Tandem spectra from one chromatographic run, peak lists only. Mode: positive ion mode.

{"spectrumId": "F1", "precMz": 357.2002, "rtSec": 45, "masses": [70.0128, 83.9955, 86.0118, 86.0483, 129.0640, 130.0118, 141.0661, 143.0813, 147.0410, 176.9362, 183.0835, 183.1207, 187.0776, 189.0578, 211.0820, 227.0779, 244.1068, 245.0940], "heights": [32.7, 7.9, 11.2, 17.0, 10.3, 26.0, 8.2, 6.9, 65.3, 4.7, 5.3, 18.3, 5.2, 28.3, 4.7, 14.4, 100.0, 14.1]}

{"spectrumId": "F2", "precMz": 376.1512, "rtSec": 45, "masses": [70.0133, 83.9959, 86.0489, 102.0105, 110.0291, 132.0634, 143.0814, 150.0236, 155.0833, 159.0434, 181.0308, 181.0676, 183.0821, 199.0443, 201.0959, 209.0656, 216.0992, 247.0897], "heights": [35.0, 37.2, 88.4, 39.9, 23.8, 18.2, 20.0, 26.1, 21.0, 18.6, 24.5, 83.6, 23.0, 22.3, 100.0, 40.6, 17.8, 49.6]}

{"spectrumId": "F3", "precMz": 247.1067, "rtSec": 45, "masses": [70.0120, 73.9732, 84.0315, 86.0113, 86.0483, 110.0294, 112.9478, 120.0415, 126.0148, 129.0631, 132.0304, 132.0637, 141.0693, 144.0444, 155.0829, 156.0426, 158.0253, 201.0941], "heights": [10.8, 19.6, 27.6, 16.6, 100.0, 54.2, 14.5, 11.4, 12.9, 25.8, 12.3, 29.4, 11.0, 12.1, 28.7, 20.3, 36.2, 17.8]}

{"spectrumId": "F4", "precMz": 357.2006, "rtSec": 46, "masses": [70.0129, 83.9963, 86.0118, 86.0486, 110.0296, 129.0638, 130.0114, 141.0659, 143.0834, 147.0412, 183.0833, 183.1202, 189.0579, 211.0821, 211.1175, 227.0784, 244.1072, 245.0914], "heights": [29.6, 6.1, 11.4, 20.3, 5.8, 9.9, 29.7, 9.6, 6.5, 74.2, 7.0, 12.6, 18.8, 6.2, 5.4, 16.6, 100.0, 15.0]}

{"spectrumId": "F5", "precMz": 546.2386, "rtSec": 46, "masses": [70.0128, 86.0488, 110.0289, 129.0640, 148.0253, 157.0639, 185.0623, 187.0778, 189.0584, 201.0956, 203.0765, 217.0564, 235.0689, 244.0701, 314.1166, 332.1306, 333.1330, 543.2792], "heights": [17.3, 11.4, 5.2, 9.5, 9.2, 27.1, 34.5, 34.3, 14.7, 9.4, 14.1, 9.4, 48.5, 6.3, 8.6, 100.0, 16.1, 5.9]}

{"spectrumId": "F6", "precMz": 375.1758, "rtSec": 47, "masses": [70.0139, 83.9962, 84.0329, 86.0482, 102.0102, 129.0641, 132.0628, 143.0815, 145.0253, 155.0473, 159.0444, 181.0307, 181.0674, 183.0815, 197.1007, 201.0961, 209.0663, 247.0910], "heights": [18.8, 34.0, 15.9, 100.0, 40.3, 25.6, 20.8, 22.1, 15.6, 13.9, 22.3, 39.0, 51.3, 20.4, 16.9, 57.5, 22.2, 24.4]}

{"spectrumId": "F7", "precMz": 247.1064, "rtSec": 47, "masses": [69.9771, 70.0129, 73.9730, 83.9953, 84.0325, 86.0487, 98.9303, 110.0273, 120.0408, 129.0631, 130.0270, 132.0604, 144.0452, 155.0846, 158.0272, 171.0612, 184.0804, 201.0963], "heights": [16.4, 15.7, 26.0, 23.9, 42.5, 100.0, 10.0, 28.7, 22.7, 12.4, 24.9, 18.0, 18.1, 26.2, 36.0, 22.8, 9.0, 11.3]}

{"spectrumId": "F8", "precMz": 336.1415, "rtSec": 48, "masses": [70.0134, 83.9961, 86.0122, 86.0494, 102.0102, 103.0106, 112.0450, 120.0403, 121.0434, 130.0112, 148.0254, 157.0755, 189.0583, 190.0612, 199.0795, 241.1069, 258.1357, 286.1327], "heights": [2.9, 9.5, 42.9, 2.8, 5.0, 5.7, 4.2, 79.9, 7.3, 5.6, 3.5, 3.5, 100.0, 8.4, 3.8, 9.1, 9.1, 10.6]}

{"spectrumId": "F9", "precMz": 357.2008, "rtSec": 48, "masses": [70.0127, 83.9961, 84.0323, 86.0489, 129.0629, 130.0114, 141.0663, 143.0824, 147.0412, 148.0242, 148.0457, 183.0825, 183.1196, 189.0585, 211.0801, 227.0787, 244.1070, 245.0928], "heights": [24.5, 8.8, 7.6, 12.4, 7.6, 27.3, 9.2, 6.9, 67.6, 4.9, 5.1, 7.4, 11.5, 11.2, 6.4, 12.6, 100.0, 18.2]}

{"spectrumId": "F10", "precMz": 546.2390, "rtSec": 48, "masses": [70.0136, 86.0484, 129.0638, 142.0493, 148.0257, 157.0635, 183.0838, 185.0627, 186.0642, 187.0790, 189.0576, 201.0965, 203.0764, 235.0689, 245.0547, 314.1165, 332.1311, 333.1343], "heights": [12.8, 9.1, 10.6, 6.9, 6.1, 20.8, 5.6, 35.2, 6.9, 30.5, 16.9, 6.5, 10.5, 42.2, 6.5, 5.6, 100.0, 15.4]}

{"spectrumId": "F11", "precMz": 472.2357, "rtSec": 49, "masses": [70.0130, 86.0124, 86.0485, 115.0449, 129.0637, 171.0449, 173.0256, 183.0836, 189.0580, 190.0613, 198.0960, 199.0809, 226.0950, 245.0913, 281.1199, 428.1857, 428.2545, 472.2366], "heights": [7.6, 13.0, 16.6, 9.6, 9.9, 6.9, 8.0, 8.0, 100.0, 6.9, 9.3, 7.0, 19.9, 8.4, 15.8, 7.5, 7.5, 8.5]}

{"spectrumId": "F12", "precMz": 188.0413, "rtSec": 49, "masses": [86.0115, 91.0085, 103.0101, 115.0127, 116.0202, 117.0167, 118.0241, 119.0287, 127.0152, 138.9841, 141.0225, 142.0291, 143.0366, 144.0442, 145.0513, 146.0251, 155.0287, 170.0297], "heights": [2.4, 15.2, 3.7, 43.6, 6.7, 28.9, 100.0, 7.9, 2.3, 2.9, 2.5, 32.2, 92.6, 31.3, 2.4, 37.7, 2.6, 11.5]}

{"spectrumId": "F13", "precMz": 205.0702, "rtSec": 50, "masses": [91.0081, 115.0125, 117.0175, 118.0242, 119.0274, 130.0270, 132.0425, 142.0285, 143.0367, 144.0447, 145.0477, 146.0245, 147.0281, 155.0275, 159.0589, 160.0434, 170.0287, 188.0421], "heights": [7.4, 19.2, 14.3, 94.0, 7.1, 22.0, 32.6, 24.3, 54.2, 48.0, 3.5, 100.0, 7.7, 3.5, 16.5, 3.8, 17.2, 14.1]}

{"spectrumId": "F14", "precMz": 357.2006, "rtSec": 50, "masses": [70.0135, 83.9953, 84.0320, 86.0491, 110.0290, 116.0293, 129.0638, 130.0112, 139.0502, 141.0651, 147.0413, 169.0646, 183.0842, 183.1187, 209.0666, 227.0799, 244.1070, 245.0921], "heights": [30.2, 11.8, 6.3, 13.8, 8.1, 6.4, 10.4, 28.5, 8.0, 9.5, 64.0, 6.7, 6.5, 10.3, 7.3, 14.0, 100.0, 35.3]}

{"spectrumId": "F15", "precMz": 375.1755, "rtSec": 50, "masses": [70.0132, 83.9965, 86.0485, 102.0107, 127.0476, 129.0636, 132.0635, 143.0820, 145.0264, 155.0462, 159.0431, 181.0313, 181.0680, 183.0828, 197.1014, 199.0437, 201.0960, 217.0563], "heights": [19.7, 37.7, 100.0, 42.7, 22.4, 19.4, 28.9, 22.5, 19.1, 28.1, 22.0, 28.1, 32.3, 20.0, 17.6, 24.9, 51.7, 22.1]}

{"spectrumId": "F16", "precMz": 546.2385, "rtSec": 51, "masses": [70.0126, 86.0489, 129.0643, 148.0253, 157.0631, 185.0630, 187.0421, 187.0791, 188.0417, 189.0585, 201.0963, 203.0753, 235.0697, 314.1177, 329.1662, 332.1313, 333.1359, 499.2932], "heights": [11.1, 6.9, 12.7, 9.3, 20.2, 32.6, 5.8, 29.8, 6.3, 16.5, 7.9, 10.8, 40.4, 7.0, 5.8, 100.0, 14.9, 6.6]}

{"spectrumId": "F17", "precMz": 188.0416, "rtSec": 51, "masses": [88.9907, 91.0074, 103.0112, 115.0128, 116.0163, 117.0168, 118.0242, 119.0263, 128.0200, 140.0126, 142.0285, 143.0365, 144.0104, 144.0442, 145.0468, 146.0246, 155.0256, 170.0286], "heights": [1.8, 22.8, 2.0, 37.0, 5.1, 14.0, 100.0, 4.9, 1.9, 2.6, 24.0, 75.3, 2.1, 29.6, 2.2, 30.9, 6.3, 12.2]}

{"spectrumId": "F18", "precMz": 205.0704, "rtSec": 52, "masses": [91.0074, 115.0126, 117.0180, 118.0244, 119.0274, 130.0265, 131.0317, 132.0426, 142.0290, 143.0367, 144.0444, 146.0245, 147.0279, 155.0269, 159.0577, 160.0421, 170.0285, 188.0411], "heights": [8.2, 26.0, 16.0, 100.0, 6.5, 20.5, 4.6, 33.9, 28.3, 53.5, 49.7, 99.2, 6.7, 4.0, 15.5, 4.3, 22.3, 14.6]}

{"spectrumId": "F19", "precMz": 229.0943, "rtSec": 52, "masses": [70.0135, 72.0293, 73.0319, 83.9961, 84.0330, 85.0006, 86.0477, 110.0288, 112.9934, 113.0640, 118.0460, 138.0552, 141.0652, 155.0833, 156.0440, 183.0829, 184.0849, 211.0818], "heights": [6.8, 32.4, 3.7, 100.0, 6.6, 4.1, 4.8, 17.7, 3.1, 7.6, 14.8, 7.3, 16.3, 6.4, 4.2, 19.8, 3.4, 3.6]}

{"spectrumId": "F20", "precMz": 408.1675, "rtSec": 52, "masses": [70.0131, 86.0485, 91.0086, 110.0275, 119.0097, 120.0405, 129.0639, 130.0119, 136.0388, 137.0415, 147.0096, 147.0408, 148.0244, 233.1042, 235.0848, 245.0916, 246.0936, 261.1015], "heights": [14.4, 5.1, 3.1, 3.6, 3.8, 13.4, 5.9, 8.2, 54.5, 4.6, 6.0, 6.6, 5.0, 5.2, 4.9, 100.0, 11.5, 2.9]}

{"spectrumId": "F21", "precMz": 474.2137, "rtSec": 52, "masses": [86.0125, 86.0483, 102.0111, 115.0451, 129.0630, 145.0251, 155.0479, 171.0450, 173.0234, 183.0813, 189.0580, 190.0613, 199.0818, 201.0970, 211.0814, 226.0941, 245.0901, 281.1220], "heights": [12.9, 16.1, 5.0, 3.6, 6.6, 4.3, 5.6, 4.2, 7.7, 4.2, 100.0, 10.6, 4.6, 5.5, 4.7, 6.7, 9.9, 7.3]}

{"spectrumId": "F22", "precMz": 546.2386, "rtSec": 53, "masses": [70.0130, 86.0489, 129.0642, 148.0242, 157.0632, 185.0628, 187.0788, 189.0587, 203.0764, 217.0559, 235.0694, 244.0705, 245.0557, 329.1685, 332.1311, 333.1343, 500.2837, 501.3001], "heights": [15.5, 9.9, 9.9, 9.4, 27.8, 39.5, 35.2, 23.6, 13.3, 8.6, 40.4, 8.2, 8.3, 12.5, 100.0, 17.2, 7.5, 9.6]}

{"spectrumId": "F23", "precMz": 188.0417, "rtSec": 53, "masses": [91.0079, 115.0134, 116.0192, 117.0164, 118.0245, 119.0303, 132.0435, 139.9674, 140.0131, 142.0284, 143.0368, 144.0442, 145.0452, 146.0238, 147.0286, 155.0253, 170.0285, 188.0453], "heights": [20.9, 42.6, 7.4, 18.1, 100.0, 6.8, 3.0, 2.7, 2.7, 24.6, 80.2, 20.1, 2.5, 26.8, 2.8, 4.1, 11.2, 3.2]}

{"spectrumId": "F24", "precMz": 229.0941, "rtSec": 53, "masses": [70.0135, 72.0295, 83.9963, 84.0315, 84.9987, 86.0490, 92.9996, 95.0152, 104.0060, 110.0285, 113.0649, 118.0461, 138.0543, 139.9641, 141.0665, 155.0877, 183.0826, 184.0897], "heights": [2.1, 27.1, 100.0, 3.7, 2.9, 2.6, 2.3, 2.6, 1.9, 6.3, 3.3, 7.4, 10.5, 2.5, 5.2, 5.4, 12.9, 2.1]}

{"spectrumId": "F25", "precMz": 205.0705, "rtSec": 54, "masses": [91.0072, 103.0103, 115.0132, 117.0165, 118.0243, 119.0280, 130.0261, 132.0426, 133.0451, 142.0290, 143.0370, 144.0450, 145.0479, 146.0244, 147.0278, 159.0584, 170.0286, 188.0419], "heights": [8.2, 3.2, 21.2, 15.3, 97.7, 6.4, 24.3, 31.4, 3.2, 26.3, 55.9, 48.2, 4.9, 100.0, 7.0, 16.2, 16.5, 11.6]}

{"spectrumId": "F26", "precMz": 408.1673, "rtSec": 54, "masses": [70.0132, 91.0070, 110.0289, 119.0089, 120.0400, 129.0643, 130.0117, 136.0383, 137.0428, 147.0087, 147.0411, 148.0257, 227.0790, 233.1053, 235.0847, 245.0910, 246.0952, 408.1669], "heights": [16.5, 5.1, 4.0, 4.4, 13.7, 3.8, 6.7, 54.1, 4.9, 7.3, 4.7, 4.9, 3.5, 3.5, 5.1, 100.0, 9.9, 3.4]}

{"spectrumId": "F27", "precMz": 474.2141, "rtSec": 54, "masses": [70.0130, 86.0127, 86.0485, 129.0632, 145.0247, 148.0243, 155.0473, 171.0451, 173.0246, 183.0824, 189.0585, 190.0614, 201.0964, 226.0952, 229.0954, 245.0919, 281.1203, 472.2394], "heights": [5.1, 13.5, 16.6, 6.2, 5.5, 3.6, 5.2, 3.7, 6.1, 3.8, 100.0, 8.9, 6.0, 4.6, 4.9, 8.2, 4.5, 3.5]}

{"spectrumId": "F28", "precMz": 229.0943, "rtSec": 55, "masses": [70.0129, 72.0291, 73.0331, 83.9962, 84.0316, 84.9993, 86.0483, 99.0495, 110.0297, 110.0532, 113.0663, 116.0298, 118.0456, 138.0544, 141.0680, 149.0222, 155.0829, 183.0827], "heights": [6.3, 32.9, 2.1, 100.0, 2.5, 4.0, 4.2, 2.4, 3.1, 3.7, 4.1, 2.2, 8.8, 9.1, 2.3, 2.1, 3.8, 23.8]}

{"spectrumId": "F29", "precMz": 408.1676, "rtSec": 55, "masses": [70.0131, 83.9958, 86.0488, 91.0081, 102.0104, 110.0288, 119.0096, 120.0404, 130.0111, 136.0385, 137.0416, 147.0077, 148.0253, 233.1053, 235.0835, 245.0911, 246.0943, 408.1639], "heights": [14.0, 3.5, 3.5, 4.2, 3.5, 3.6, 3.4, 12.5, 8.0, 48.7, 3.8, 3.8, 4.8, 6.3, 7.6, 100.0, 11.8, 3.0]}

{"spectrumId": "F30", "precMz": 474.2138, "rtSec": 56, "masses": [70.0128, 86.0124, 86.0482, 129.0642, 148.0245, 173.0251, 181.0670, 183.0828, 187.0793, 189.0582, 190.0614, 201.0963, 208.0818, 213.0614, 229.0953, 245.0919, 281.1228, 472.2359], "heights": [6.5, 14.8, 15.9, 7.9, 3.6, 5.6, 5.0, 4.6, 5.3, 100.0, 11.2, 8.2, 4.0, 4.0, 6.3, 5.4, 5.2, 3.9]}

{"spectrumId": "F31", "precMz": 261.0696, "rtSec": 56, "masses": [83.9963, 84.0324, 86.0485, 98.9307, 102.0121, 104.0090, 110.0290, 116.9444, 120.0407, 130.0109, 132.9942, 134.9587, 150.0232, 152.9717, 167.0492, 170.0265, 195.0483, 213.0604], "heights": [67.3, 7.6, 18.7, 100.0, 9.1, 33.3, 39.1, 50.2, 6.8, 18.8, 46.5, 31.8, 32.2, 12.8, 46.4, 10.2, 8.1, 15.7]}

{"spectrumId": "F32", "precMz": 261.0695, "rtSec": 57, "masses": [83.9956, 84.0312, 86.0481, 98.9302, 104.0095, 110.0291, 116.9458, 120.0404, 122.0221, 130.0119, 132.9948, 134.9591, 150.0228, 152.9725, 167.0494, 170.0283, 195.0495, 213.0614], "heights": [65.3, 11.7, 26.0, 100.0, 37.2, 49.4, 44.7, 10.5, 12.7, 20.4, 41.7, 39.1, 39.5, 20.8, 74.7, 19.7, 29.2, 25.3]}

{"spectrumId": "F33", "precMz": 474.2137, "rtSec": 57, "masses": [70.0127, 83.9966, 86.0120, 86.0487, 102.0111, 129.0648, 173.0246, 180.0828, 181.0675, 183.0832, 189.0584, 190.0606, 199.0821, 201.0962, 208.0814, 209.0669, 229.0948, 454.2226], "heights": [7.3, 5.5, 14.9, 21.1, 7.5, 7.3, 7.6, 7.3, 13.1, 9.8, 100.0, 12.1, 6.7, 8.3, 14.6, 8.7, 12.4, 11.8]}

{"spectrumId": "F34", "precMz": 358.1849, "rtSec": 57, "masses": [70.0132, 83.9959, 84.0337, 86.0482, 110.0285, 129.0621, 130.0105, 139.0494, 147.0416, 148.0238, 167.0499, 183.0843, 209.0647, 227.0792, 244.1073, 245.0918, 246.0954, 317.0319], "heights": [18.8, 5.0, 4.6, 13.8, 3.9, 3.7, 10.2, 7.7, 12.9, 5.1, 3.6, 4.1, 5.5, 8.2, 22.9, 100.0, 7.4, 4.5]}

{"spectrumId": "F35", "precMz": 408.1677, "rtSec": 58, "masses": [70.0127, 83.9957, 91.0087, 110.0288, 120.0398, 127.0489, 129.0643, 130.0118, 136.0385, 137.0414, 148.0254, 155.0481, 175.0555, 183.0841, 227.0792, 235.0842, 245.0911, 246.0943], "heights": [17.7, 8.3, 4.7, 5.8, 17.9, 5.9, 6.3, 5.1, 58.3, 5.8, 7.9, 5.3, 5.6, 5.0, 4.9, 13.7, 100.0, 12.8]}

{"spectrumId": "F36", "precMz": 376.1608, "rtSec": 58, "masses": [83.9962, 86.0482, 102.0106, 110.0289, 132.0642, 139.0147, 145.0231, 154.0154, 156.0427, 173.0247, 181.0309, 182.0148, 197.1019, 199.0441, 201.0957, 217.0573, 243.1113, 245.0553], "heights": [63.1, 100.0, 88.9, 66.4, 56.7, 20.6, 22.8, 23.2, 50.5, 38.1, 69.2, 25.8, 35.7, 46.2, 33.3, 86.3, 20.7, 23.1]}

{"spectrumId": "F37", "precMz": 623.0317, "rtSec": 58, "masses": [289.9243, 329.9442, 331.9405, 351.9489, 393.9598, 413.9686, 415.9637, 455.9797, 457.9768, 475.9878, 477.9838, 478.9840, 540.0026, 541.0063, 558.0131, 623.0326], "heights": [3.9, 4.1, 6.8, 5.5, 16.6, 10.7, 12.6, 15.4, 5.3, 17.3, 33.4, 4.2, 84.7, 9.9, 31.2, 100.0]}

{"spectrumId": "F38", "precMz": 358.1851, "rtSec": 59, "masses": [70.0128, 83.9955, 84.0334, 86.0484, 110.0287, 129.0639, 130.0116, 139.0502, 147.0403, 163.0453, 167.0502, 209.0670, 226.0946, 227.0800, 244.1072, 245.0913, 246.0952, 317.0349], "heights": [31.5, 4.8, 5.0, 13.2, 5.0, 5.6, 12.8, 13.2, 12.1, 4.6, 4.8, 9.5, 4.4, 5.5, 15.1, 100.0, 10.7, 7.2]}

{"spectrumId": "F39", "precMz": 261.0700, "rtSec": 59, "masses": [83.9963, 84.0333, 86.0495, 98.9308, 104.0095, 110.0287, 116.9457, 122.0189, 130.0117, 132.9943, 134.9586, 139.0153, 150.0238, 152.9722, 167.0497, 170.0292, 195.0487, 213.0614], "heights": [89.3, 17.7, 28.1, 100.0, 29.6, 35.3, 51.7, 16.3, 15.3, 48.0, 40.3, 26.7, 38.9, 18.5, 100.0, 18.1, 50.2, 18.7]}

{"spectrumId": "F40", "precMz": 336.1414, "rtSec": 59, "masses": [83.9961, 86.0123, 86.0493, 102.0101, 103.0109, 110.0300, 112.0454, 120.0406, 121.0443, 130.0119, 166.0536, 189.0585, 190.0618, 199.0796, 235.0851, 241.1068, 258.1374, 286.1342], "heights": [7.9, 25.2, 3.9, 4.3, 4.1, 3.3, 5.1, 100.0, 6.5, 6.7, 4.8, 71.1, 3.7, 3.7, 9.1, 7.2, 8.7, 9.7]}

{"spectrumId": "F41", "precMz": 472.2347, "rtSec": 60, "masses": [70.0128, 83.9963, 86.0121, 86.0487, 102.0111, 129.0630, 180.0832, 181.0673, 183.0841, 189.0582, 199.0816, 208.0814, 209.0663, 227.0805, 229.0948, 338.1218, 355.1483, 454.2240], "heights": [12.8, 10.5, 17.6, 17.3, 13.5, 8.3, 23.2, 36.6, 16.5, 100.0, 8.7, 35.4, 18.7, 10.7, 25.4, 8.3, 14.5, 30.1]}

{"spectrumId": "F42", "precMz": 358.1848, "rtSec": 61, "masses": [70.0129, 83.9967, 84.0324, 86.0488, 110.0286, 129.0640, 130.0123, 139.0504, 147.0412, 148.0247, 167.0501, 183.1189, 209.0651, 227.0789, 244.1063, 245.0913, 246.0949, 317.0310], "heights": [30.2, 4.7, 5.1, 17.9, 3.6, 3.9, 5.5, 10.8, 6.4, 4.6, 6.1, 4.0, 6.9, 6.8, 10.2, 100.0, 11.1, 6.1]}

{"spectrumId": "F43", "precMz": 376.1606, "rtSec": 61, "masses": [83.9963, 86.0492, 102.0108, 110.0290, 130.0117, 132.0638, 154.0162, 156.0432, 172.0287, 173.0235, 181.0303, 182.0154, 197.1018, 199.0440, 201.0956, 217.0567, 218.0620, 243.1125], "heights": [63.4, 61.7, 87.7, 23.5, 22.2, 43.3, 21.8, 23.3, 15.3, 19.7, 28.3, 38.6, 26.6, 32.0, 21.8, 100.0, 19.2, 20.5]}

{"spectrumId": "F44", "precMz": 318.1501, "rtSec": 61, "masses": [73.9727, 83.9960, 84.0323, 86.0489, 102.0096, 110.0274, 113.0295, 120.0412, 129.0635, 132.0636, 141.0292, 142.0143, 149.0242, 150.0276, 159.0432, 160.0484, 183.0832, 187.0407], "heights": [11.0, 14.1, 10.0, 30.0, 8.8, 9.6, 10.4, 8.4, 9.7, 28.8, 13.6, 17.5, 8.9, 8.5, 100.0, 8.6, 7.8, 8.3]}

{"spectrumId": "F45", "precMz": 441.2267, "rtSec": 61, "masses": [70.0127, 83.9962, 86.0481, 110.0289, 116.0297, 120.0410, 169.1022, 170.1053, 197.1008, 198.1055, 201.0957, 209.0659, 227.0784, 228.0809, 229.0934, 245.0921, 326.1575, 441.2291], "heights": [15.6, 4.1, 5.1, 3.9, 23.9, 7.8, 100.0, 10.7, 44.9, 5.0, 4.8, 4.5, 54.1, 7.1, 7.8, 3.8, 28.6, 4.3]}

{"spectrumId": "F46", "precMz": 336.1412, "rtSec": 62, "masses": [83.9961, 86.0124, 102.0098, 110.0285, 112.0444, 120.0404, 121.0443, 130.0104, 130.0255, 166.0535, 189.0587, 190.0598, 199.0820, 223.0834, 235.0835, 241.1057, 258.1363, 286.1333], "heights": [8.1, 14.6, 3.5, 3.7, 3.1, 100.0, 7.0, 3.0, 3.2, 6.1, 54.6, 5.0, 3.4, 3.7, 8.8, 5.2, 5.6, 5.8]}

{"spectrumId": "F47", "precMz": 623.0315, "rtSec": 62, "masses": [289.9254, 331.9395, 351.9492, 353.9431, 393.9589, 413.9676, 415.9632, 455.9808, 457.9757, 475.9874, 477.9834, 540.0030, 541.0032, 558.0155, 623.0322], "heights": [4.7, 8.5, 5.9, 4.0, 12.9, 10.8, 10.5, 14.1, 4.9, 17.0, 30.3, 85.9, 9.2, 29.4, 100.0]}

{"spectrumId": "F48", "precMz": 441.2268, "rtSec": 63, "masses": [70.0129, 83.9963, 102.0109, 116.0294, 120.0406, 169.1017, 170.1045, 181.0685, 197.1006, 198.1029, 201.0962, 209.0652, 227.0786, 228.0821, 229.0931, 326.1561, 327.1609, 441.2279], "heights": [16.2, 4.7, 3.4, 22.1, 6.2, 100.0, 8.2, 4.8, 42.1, 5.2, 6.2, 3.8, 56.2, 4.8, 6.0, 23.5, 3.8, 3.3]}

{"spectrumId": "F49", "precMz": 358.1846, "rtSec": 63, "masses": [70.0135, 83.9959, 86.0484, 110.0295, 129.0630, 139.0494, 147.0407, 148.0257, 167.0487, 183.1211, 197.0984, 209.0660, 211.1195, 227.0797, 244.1058, 245.0914, 246.0943, 317.0326], "heights": [25.9, 6.4, 9.9, 4.4, 6.1, 5.7, 4.4, 5.1, 4.4, 4.0, 4.4, 5.9, 3.9, 4.8, 5.8, 100.0, 10.8, 6.9]}

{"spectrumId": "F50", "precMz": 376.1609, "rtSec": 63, "masses": [83.9967, 86.0488, 102.0111, 110.0288, 130.0121, 132.0636, 154.0151, 171.0439, 172.0296, 173.0246, 181.0332, 182.0151, 197.0998, 199.0445, 201.0957, 217.0567, 243.1116, 245.0544], "heights": [70.2, 55.5, 91.7, 13.7, 13.0, 42.2, 24.2, 11.2, 10.7, 17.0, 19.4, 27.1, 37.9, 23.1, 11.3, 100.0, 14.0, 17.3]}

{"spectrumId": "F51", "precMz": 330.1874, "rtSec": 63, "masses": [70.0128, 83.9948, 84.0318, 86.0490, 98.0146, 102.0103, 104.9904, 129.0630, 130.0114, 132.0637, 149.0250, 150.0254, 155.0470, 157.1006, 199.0811, 211.1179, 217.0934, 218.0966], "heights": [34.4, 6.0, 4.3, 17.1, 4.8, 6.2, 11.6, 5.7, 4.6, 3.4, 42.2, 3.5, 6.0, 4.4, 7.8, 5.0, 100.0, 9.4]}

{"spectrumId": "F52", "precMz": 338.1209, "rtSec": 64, "masses": [83.9960, 86.0125, 102.0122, 103.0104, 112.0449, 120.0406, 121.0442, 127.0108, 129.0638, 130.0244, 145.0247, 148.0260, 166.0534, 189.0587, 235.0841, 241.1077, 258.1353, 286.1329], "heights": [6.4, 10.6, 4.0, 3.9, 2.9, 100.0, 8.7, 2.5, 3.3, 4.6, 3.5, 2.7, 8.9, 28.9, 11.0, 6.1, 4.9, 6.9]}

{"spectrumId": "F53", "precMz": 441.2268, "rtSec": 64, "masses": [70.0130, 83.9961, 116.0295, 120.0403, 169.1022, 170.1059, 181.0680, 197.1007, 198.1036, 201.0960, 209.0655, 227.0786, 228.0816, 229.0938, 245.0905, 326.1566, 327.1579, 441.2269], "heights": [15.8, 3.1, 25.3, 3.2, 100.0, 11.0, 4.0, 49.7, 6.0, 8.2, 4.0, 60.6, 7.0, 6.5, 4.4, 23.7, 5.1, 4.6]}

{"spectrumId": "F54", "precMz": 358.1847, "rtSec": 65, "masses": [70.0134, 83.9956, 84.0321, 86.0489, 129.0650, 139.0492, 147.0400, 148.0255, 163.0425, 167.0499, 181.0676, 183.1199, 209.0658, 226.0945, 244.1080, 245.0909, 246.0939, 317.0325], "heights": [23.9, 5.0, 2.6, 14.2, 4.3, 7.6, 3.3, 4.7, 3.3, 5.7, 4.9, 4.3, 7.5, 2.9, 4.7, 100.0, 8.0, 2.7]}

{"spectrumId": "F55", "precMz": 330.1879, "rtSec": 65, "masses": [70.0131, 83.9967, 84.0325, 86.0481, 102.0098, 104.9893, 110.0290, 116.0303, 129.0635, 130.0123, 149.0249, 150.0276, 155.0486, 157.1004, 167.0511, 197.1014, 217.0934, 218.0965], "heights": [27.7, 3.8, 4.5, 24.2, 4.3, 10.6, 4.3, 3.8, 6.1, 5.2, 36.9, 4.8, 4.3, 4.0, 3.7, 2.8, 100.0, 5.9]}

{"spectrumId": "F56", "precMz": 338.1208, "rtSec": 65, "masses": [83.9960, 86.0121, 102.0103, 103.0101, 120.0405, 121.0437, 130.0124, 145.0242, 148.0252, 166.0532, 189.0587, 190.0610, 199.0781, 223.0872, 235.0868, 241.1059, 258.1355, 286.1315], "heights": [7.6, 13.5, 4.0, 5.6, 100.0, 7.3, 5.2, 3.5, 4.0, 7.4, 25.5, 3.6, 3.8, 3.5, 11.9, 5.4, 8.0, 6.8]}

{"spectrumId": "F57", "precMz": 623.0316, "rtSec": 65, "masses": [289.9260, 331.9380, 351.9478, 353.9429, 393.9608, 413.9671, 415.9623, 455.9810, 457.9771, 475.9882, 477.9836, 540.0021, 541.0059, 558.0142, 623.0322], "heights": [4.9, 8.3, 6.2, 4.2, 14.5, 10.4, 11.2, 15.2, 4.4, 15.1, 31.6, 81.2, 10.6, 29.3, 100.0]}

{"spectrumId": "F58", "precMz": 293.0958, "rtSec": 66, "masses": [83.9962, 91.0086, 110.0295, 119.0078, 120.0393, 123.0052, 132.0062, 132.9203, 136.0383, 137.0429, 146.0254, 147.0091, 158.0259, 165.0219, 174.0240, 182.0510, 202.0596, 247.0878], "heights": [22.5, 7.5, 8.7, 11.7, 12.9, 20.9, 9.6, 6.9, 100.0, 6.9, 22.3, 11.8, 8.9, 37.3, 39.4, 18.5, 6.5, 6.7]}

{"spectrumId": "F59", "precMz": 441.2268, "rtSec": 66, "masses": [70.0131, 83.9963, 102.0103, 116.0295, 169.1018, 170.1050, 181.0672, 197.1007, 198.1037, 201.0947, 209.0655, 227.0786, 228.0813, 229.0938, 245.0913, 326.1569, 327.1597, 441.2266], "heights": [16.4, 2.1, 2.6, 22.2, 100.0, 10.6, 4.2, 44.8, 6.2, 6.0, 3.1, 53.1, 6.4, 6.0, 3.5, 23.0, 3.7, 3.2]}

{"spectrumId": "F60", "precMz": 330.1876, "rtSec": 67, "masses": [70.0128, 83.9957, 86.0485, 102.0114, 104.9894, 110.0289, 127.0471, 129.0643, 130.0123, 132.0639, 149.0244, 150.0257, 155.0475, 157.0999, 167.0493, 199.0801, 217.0931, 218.0966], "heights": [24.5, 6.5, 31.9, 6.0, 11.9, 5.0, 3.0, 4.4, 3.7, 3.1, 26.6, 5.9, 7.6, 3.6, 5.6, 3.4, 100.0, 7.8]}

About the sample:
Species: Pseudomonas fluorescens
Instrument: impact HD
Extract: water
Strain: DSM 106121
Medium: DSMZ medium 1
Setting: growth temperature 30 C
Dataset: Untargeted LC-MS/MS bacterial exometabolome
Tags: Natural products
